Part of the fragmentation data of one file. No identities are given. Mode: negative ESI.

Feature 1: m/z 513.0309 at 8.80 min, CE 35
No., Product m/z, height
1, 493.0237, 377
2, 485.8531, 99
3, 445.7840, 236
4, 433.0255, 141
5, 415.9342, 133
6, 415.0626, 119
7, 414.7602, 349
8, 394.0841, 150
9, 393.0804, 1000
10, 392.7682, 82
11, 337.0927, 81
12, 270.8291, 153
13, 248.8476, 243
14, 247.8388, 265

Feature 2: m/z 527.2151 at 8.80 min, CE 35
No., Product m/z, height
1, 481.1113, 162
2, 481.0640, 105
3, 459.0836, 84
4, 446.7346, 88
5, 429.0463, 248
6, 428.8544, 79
7, 406.8721, 359
8, 400.1504, 96
9, 351.9418, 116
10, 330.8415, 143
11, 264.1069, 102
12, 263.1033, 1000
13, 262.8680, 183
14, 242.0125, 232

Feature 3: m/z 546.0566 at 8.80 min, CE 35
No., Product m/z, height
1, 467.1020, 90
2, 466.0984, 581
3, 383.0284, 100
4, 371.0263, 89
5, 370.0232, 1000
6, 369.1083, 53
7, 367.1033, 26
8, 341.0850, 24
9, 304.0748, 85
10, 303.0716, 674
11, 254.9812, 27
12, 242.9795, 52
13, 241.9759, 837
14, 162.0189, 45

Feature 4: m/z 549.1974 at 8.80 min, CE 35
No., Product m/z, height
1, 531.1839, 41
2, 505.9054, 89
3, 503.9534, 36
4, 451.1464, 34
5, 450.8365, 58
6, 430.0505, 35
7, 429.0471, 120
8, 406.7423, 96
9, 374.8057, 64
10, 370.7861, 36
11, 325.9028, 117
12, 264.1067, 109
13, 263.1033, 1000
14, 172.9904, 38

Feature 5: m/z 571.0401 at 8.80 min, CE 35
No., Product m/z, height
1, 535.9942, 143
2, 534.9968, 1000
3, 525.0048, 14

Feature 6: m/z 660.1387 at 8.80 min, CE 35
No., Product m/z, height
1, 640.8910, 54
2, 580.6422, 359
3, 579.7920, 74
4, 563.0051, 93
5, 562.1719, 85
6, 562.0059, 277
7, 540.7149, 86
8, 514.9348, 60
9, 397.1107, 1000
10, 397.0011, 463
11, 396.7866, 799
12, 396.0114, 69
13, 392.8750, 205
14, 247.8383, 334

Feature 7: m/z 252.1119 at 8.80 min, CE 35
No., Product m/z, height
1, 234.0992, 26
2, 210.0972, 18
3, 209.1212, 98
4, 208.1175, 1000
5, 180.0836, 161
6, 163.0555, 114
7, 146.0596, 236
8, 136.0896, 29
9, 134.0738, 21
10, 120.0649, 17
11, 119.0614, 205
12, 107.0602, 17
13, 102.0656, 30
14, 88.0486, 305

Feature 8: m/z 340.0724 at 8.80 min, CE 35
No., Product m/z, height
1, 267.8926, 11
2, 166.0447, 49
3, 165.0412, 1000

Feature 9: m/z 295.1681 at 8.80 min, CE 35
No., Product m/z, height
1, 251.1376, 36
2, 251.1030, 19
3, 250.9832, 14
4, 250.0991, 32
5, 231.9939, 15
6, 193.1264, 132
7, 166.9070, 47
8, 164.9428, 22
9, 124.0190, 15
10, 106.0690, 28
11, 105.0655, 1000
12, 102.0373, 20
13, 101.0338, 664
14, 96.9691, 29

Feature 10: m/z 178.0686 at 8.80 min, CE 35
No., Product m/z, height
1, 134.0547, 1000

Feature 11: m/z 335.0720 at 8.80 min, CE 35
No., Product m/z, height
1, 275.0449, 228
2, 274.0680, 88
3, 273.0654, 441
4, 261.0642, 104
5, 255.1130, 91
6, 233.0303, 746
7, 231.0508, 340
8, 219.0496, 1000
9, 201.0221, 224
10, 175.0429, 137
11, 159.0228, 118
12, 137.0388, 603
13, 133.0283, 86
14, 113.0365, 163

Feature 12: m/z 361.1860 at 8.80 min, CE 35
No., Product m/z, height
1, 346.0834, 579
2, 345.0799, 307
3, 343.1731, 1000
4, 301.1587, 477
5, 285.1622, 169
6, 272.1032, 192
7, 233.0345, 472
8, 193.0545, 179
9, 185.1368, 166
10, 181.0663, 281
11, 175.0424, 336
12, 165.0583, 146
13, 157.0301, 281
14, 113.0361, 704
